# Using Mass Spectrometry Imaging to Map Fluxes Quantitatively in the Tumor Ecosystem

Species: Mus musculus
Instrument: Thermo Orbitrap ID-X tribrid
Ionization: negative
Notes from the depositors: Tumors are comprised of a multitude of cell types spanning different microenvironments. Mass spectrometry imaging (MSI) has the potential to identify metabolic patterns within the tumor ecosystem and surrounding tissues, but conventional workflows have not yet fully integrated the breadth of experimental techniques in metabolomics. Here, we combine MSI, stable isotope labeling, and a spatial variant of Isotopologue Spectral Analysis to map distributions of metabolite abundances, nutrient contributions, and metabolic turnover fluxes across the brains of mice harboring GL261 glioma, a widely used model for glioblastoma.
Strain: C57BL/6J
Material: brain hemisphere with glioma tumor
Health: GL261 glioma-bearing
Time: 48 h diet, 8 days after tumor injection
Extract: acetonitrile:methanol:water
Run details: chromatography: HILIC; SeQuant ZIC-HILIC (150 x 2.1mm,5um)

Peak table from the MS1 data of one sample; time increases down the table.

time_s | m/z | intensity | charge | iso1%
794 | 558.797 | 1.8e3 | - | -
796 | 122.967 | 3.6e4 | 1 | 7
796 | 258.913 | 3.5e4 | - | -
796 | 347.886 | 2.6e4 | 1 | 5
796 | 150.962 | 2.4e4 | - | -
796 | 96.988 | 2.3e4 | - | -
796 | 440.861 | 1.7e4 | - | -
796 | 84.991 | 1.7e4 | - | -
796 | 204.971 | 1.6e4 | - | -
796 | 272.922 | 1.5e4 | - | -
796 | 218.921 | 1.3e4 | - | -
796 | 202.953 | 1.3e4 | - | -
796 | 270.943 | 9.2e3 | - | -
796 | 163.994 | 8.1e3 | - | -
796 | 256.927 | 6.4e3 | - | -
796 | 310.935 | 5.9e3 | - | -
796 | 203.987 | 5.8e3 | - | -
796 | 430.851 | 5.5e3 | - | -
796 | 173.495 | 5.4e3 | - | -
796 | 269.959 | 5.0e3 | - | -
796 | 296.919 | 4.5e3 | - | -
796 | 278.942 | 4.1e3 | - | -
796 | 142.996 | 4.1e3 | - | -
796 | 718.764 | 3.7e3 | - | -
796 | 536.816 | 3.5e3 | - | -
796 | 559.816 | 2.7e3 | - | -
796 | 181.009 | 2.4e3 | - | -
796 | 278.900 | 2.1e3 | - | -
796 | 309.951 | 2.1e3 | - | -
796 | 368.384 | 1.9e3 | 2 | 66
796 | 585.798 | 1.9e3 | - | -
796 | 280.895 | 1.8e3 | - | -
796 | 356.904 | 1.7e3 | - | -
798 | 138.999 | 6.4e3 | - | -
798 | 426.851 | 6.2e3 | - | -
798 | 107.934 | 5.8e3 | - | -
798 | 294.896 | 3.0e3 | - | -
798 | 99.043 | 3.0e3 | - | -
798 | 171.960 | 2.5e3 | - | -
798 | 127.897 | 2.2e3 | - | -
800 | 182.931 | 8.7e3 | - | -
800 | 140.978 | 7.6e3 | - | -
800 | 98.022 | 5.4e3 | - | -
800 | 484.852 | 3.3e3 | - | -
800 | 376.908 | 3.1e3 | - | -
800 | 128.980 | 3.1e3 | - | -
800 | 130.087 | 2.6e3 | - | -
802 | 116.959 | 2.6e4 | - | -
802 | 160.948 | 2.5e4 | - | -
802 | 204.913 | 2.2e4 | - | -
802 | 138.941 | 9.3e3 | - | -
802 | 178.934 | 6.2e3 | - | -
802 | 355.873 | 5.5e3 | - | -
802 | 408.855 | 4.5e3 | - | -
802 | 375.869 | 4.5e3 | - | -
802 | 522.805 | 3.6e3 | - | -
802 | 94.979 | 3.5e3 | - | -
802 | 194.906 | 3.3e3 | - | -
802 | 434.837 | 3.1e3 | - | -
802 | 840.701 | 2.3e3 | - | -
802 | 401.851 | 2.1e3 | - | -
802 | 101.981 | 2.0e3 | - | -
802 | 179.056 | 1.7e3 | - | -
804 | 310.878 | 2.3e4 | - | -
804 | 350.870 | 1.7e4 | - | -
804 | 416.842 | 1.4e4 | - | -
804 | 72.970 | 7.3e3 | - | -
804 | 456.834 | 3.5e3 | - | -
804 | 284.898 | 3.0e3 | - | -
804 | 446.823 | 2.4e3 | - | -
806 | 93.001 | 3.9e4 | - | -
806 | 112.986 | 1.1e4 | - | -
806 | 116.958 | 7.7e3 | - | -
806 | 432.816 | 7.4e3 | - | -
806 | 288.896 | 5.0e3 | - | -
806 | 266.914 | 3.0e3 | - | -
806 | 380.852 | 3.0e3 | - | -
806 | 340.859 | 2.7e3 | - | -
806 | 204.911 | 2.6e3 | - | -
806 | 80.965 | 2.3e3 | - | -
806 | 246.904 | 2.2e3 | - | -
806 | 286.917 | 1.8e3 | - | -
808 | 212.912 | 3.7e4 | - | -
808 | 220.887 | 3.4e4 | 1 | 5
808 | 178.934 | 1.4e4 | - | -
808 | 326.851 | 1.3e4 | - | -
808 | 366.844 | 7.8e3 | - | -
808 | 274.887 | 7.6e3 | - | -
808 | 92.022 | 7.5e3 | - | -
808 | 96.977 | 4.6e3 | - | -
808 | 144.954 | 3.9e3 | - | -
808 | 75.962 | 3.8e3 | - | -
808 | 206.911 | 3.0e3 | - | -
808 | 328.849 | 2.4e3 | - | -
808 | 200.942 | 2.2e3 | - | -
808 | 93.009 | 1.9e3 | - | -
810 | 76.970 | 3.8e4 | - | -
810 | 198.905 | 3.5e4 | - | -
810 | 260.880 | 2.9e4 | - | -
810 | 342.825 | 1.5e4 | - | -
